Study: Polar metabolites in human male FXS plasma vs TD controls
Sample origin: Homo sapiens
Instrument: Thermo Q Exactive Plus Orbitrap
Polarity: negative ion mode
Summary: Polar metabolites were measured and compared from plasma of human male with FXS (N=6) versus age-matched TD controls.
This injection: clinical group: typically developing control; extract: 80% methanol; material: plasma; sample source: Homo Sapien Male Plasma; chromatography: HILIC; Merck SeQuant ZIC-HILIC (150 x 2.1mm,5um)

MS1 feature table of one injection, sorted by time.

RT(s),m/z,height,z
572,371.869,1.2e5,-
572,333.059,7.1e4,-
573,261.073,2.7e5,-
573,162.959,7.8e4,-
573,274.141,6.9e4,-
575,182.996,2.5e5,-
575,167.020,1.1e5,-
575,234.933,7.3e4,-
576,163.024,2.2e5,-
576,142.980,1.3e5,-
576,72.992,1.2e5,-
576,135.030,8.7e4,-
578,133.991,8.0e4,-
578,78.973,6.7e4,-
579,194.939,3.0e5,-
579,236.988,1.2e5,-
579,172.964,1.2e5,-
579,215.032,1.0e5,-
579,120.995,8.1e4,-
581,221.012,2.6e5,-
581,165.018,1.7e5,-
581,94.991,1.6e5,-
582,155.946,7.9e5,-
582,172.950,1.3e5,-
582,176.001,1.0e5,-
582,218.996,9.1e4,-
582,372.866,8.7e4,-
582,201.037,7.6e4,-
585,91.029,6.0e5,-
585,133.051,4.2e5,-
585,78.966,3.4e5,-
585,154.061,2.2e5,-
585,111.055,1.1e5,-
585,183.067,1.1e5,-
585,162.077,8.0e4,-
585,177.040,7.5e4,-
585,178.072,6.6e4,-
586,156.943,5.6e5,-
586,261.008,8.9e4,-
586,430.836,8.2e4,-
586,352.858,7.9e4,-
588,172.964,1.4e5,-
588,94.950,7.7e4,-
588,293.891,3.8e5,-
589,78.958,2.8e5,-
589,84.942,7.6e4,-
591,233.924,6.2e5,-
591,370.869,4.5e5,-
591,294.888,2.8e5,-
591,161.008,1.5e5,-
592,288.909,2.4e5,-
592,94.992,2.0e5,-
592,134.959,9.1e4,-
592,287.912,8.9e4,-
592,195.051,8.9e4,-
592,136.032,6.6e4,-
594,192.087,7.8e5,-
594,152.985,6.3e5,-
594,91.029,6.0e5,-
594,133.051,4.3e5,-
594,90.970,3.9e5,-
594,207.014,1.5e5,-
594,123.019,1.2e5,-
594,150.030,1.2e5,-
594,156.056,1.1e5,-
594,120.019,1.0e5,-
594,203.093,1.0e5,-
594,211.073,8.7e4,-
594,96.055,8.6e4,-
594,158.071,8.2e4,-
594,109.028,8.1e4,-
594,199.073,7.8e4,-
594,169.051,7.8e4,-
594,122.043,6.6e4,-
594,433.012,9.6e4,1
595,311.902,3.1e5,-
595,172.949,1.3e5,-
595,364.889,1.2e5,-
595,192.981,1.1e5,-
595,164.011,7.1e4,-
595,205.011,6.8e4,-
595,117.055,6.7e4,-
595,348.032,2.2e5,2
597,154.086,7.5e4,-
597,172.969,7.2e4,-
597,274.880,6.6e4,-
598,152.001,3.9e5,-
598,122.975,1.9e5,-
598,105.018,1.5e5,-
598,427.966,8.2e4,-
598,180.033,7.4e4,-
598,144.066,7.3e4,-
599,286.912,5.6e5,-
599,133.051,3.9e5,-
599,172.950,1.2e5,-
599,267.066,8.1e4,-
601,189.051,1.2e5,-
601,193.090,7.0e4,-
601,178.072,6.9e4,-
601,172.051,6.8e4,-
601,136.935,6.6e4,-
602,96.968,6.0e5,-
602,156.951,1.0e5,-
602,117.055,7.8e4,-
602,98.035,7.3e4,-
602,217.072,7.1e4,-
602,147.055,6.9e4,-
604,158.046,1.7e5,-
604,307.151,1.5e5,1
604,172.949,1.2e5,-
604,104.024,7.4e4,-
604,268.902,6.8e4,-
605,366.053,7.7e4,-
605,120.995,6.7e4,-
607,213.984,5.3e5,-
607,78.958,4.1e5,-
607,112.984,3.9e5,-
607,144.056,2.9e5,-
607,172.965,1.2e5,-
607,89.013,1.2e5,-
607,158.071,1.2e5,-
607,191.093,9.6e4,-
607,94.950,7.5e4,-
607,213.078,7.2e4,-
607,172.070,6.9e4,-
607,176.082,6.9e4,-
608,94.992,2.1e5,-
608,94.976,1.4e5,-
608,156.056,1.1e5,-
610,133.051,5.6e5,-
610,98.023,3.2e5,-
610,183.067,1.4e5,-
610,196.062,1.3e5,-
610,212.094,1.2e5,-
610,211.073,1.0e5,-
610,135.019,9.2e4,-
610,204.088,8.2e4,-
610,122.071,6.8e4,-
610,665.215,7.1e4,-
611,82.028,6.5e5,-
611,108.019,4.2e5,-
611,125.034,2.9e5,-
611,119.024,2.5e5,-
611,146.035,2.1e5,-
611,134.071,2.0e5,-
611,108.055,1.7e5,-
611,188.057,1.6e5,-
611,174.066,1.3e5,-
611,191.057,1.3e5,-
611,135.067,1.2e5,-
611,203.093,1.2e5,-
611,176.057,1.1e5,-
611,178.061,1.0e5,-
611,218.068,9.1e4,-
611,151.061,8.7e4,-
611,84.019,8.6e4,-
611,118.004,8.2e4,-
611,95.012,8.1e4,-
611,175.953,7.8e4,-
611,141.066,7.7e4,-
611,100.003,7.0e4,-
612,137.023,1.1e5,-
613,425.081,5.0e5,1
614,96.968,6.4e5,-
614,94.950,6.7e4,-
614,78.973,6.6e4,-
614,193.090,6.5e4,-
615,294.179,7.4e4,-
618,75.007,5.7e5,-
618,368.059,2.4e5,-
618,114.018,1.4e5,-
618,209.030,1.3e5,-
618,238.128,1.0e5,-
618,225.089,1.5e5,-
620,157.051,8.1e5,-
620,130.040,7.8e5,-
620,133.051,7.6e5,-
620,134.035,6.7e5,-
620,175.062,4.3e5,-
620,189.077,3.9e5,-
620,144.056,3.5e5,-
620,172.062,3.3e5,-
620,198.078,3.1e5,-
620,146.035,2.9e5,-
620,133.040,2.9e5,-
620,177.077,2.5e5,-
620,184.062,2.5e5,-
620,116.024,2.4e5,-
620,188.057,2.4e5,-
620,183.067,2.3e5,-
620,173.082,2.3e5,-
620,201.078,2.1e5,-
620,214.073,2.0e5,-
620,210.078,2.0e5,-
620,213.089,2.0e5,-
620,174.066,2.0e5,-
620,185.082,2.0e5,-
620,196.062,2.0e5,-
620,228.089,1.8e5,-
620,94.977,1.8e5,-
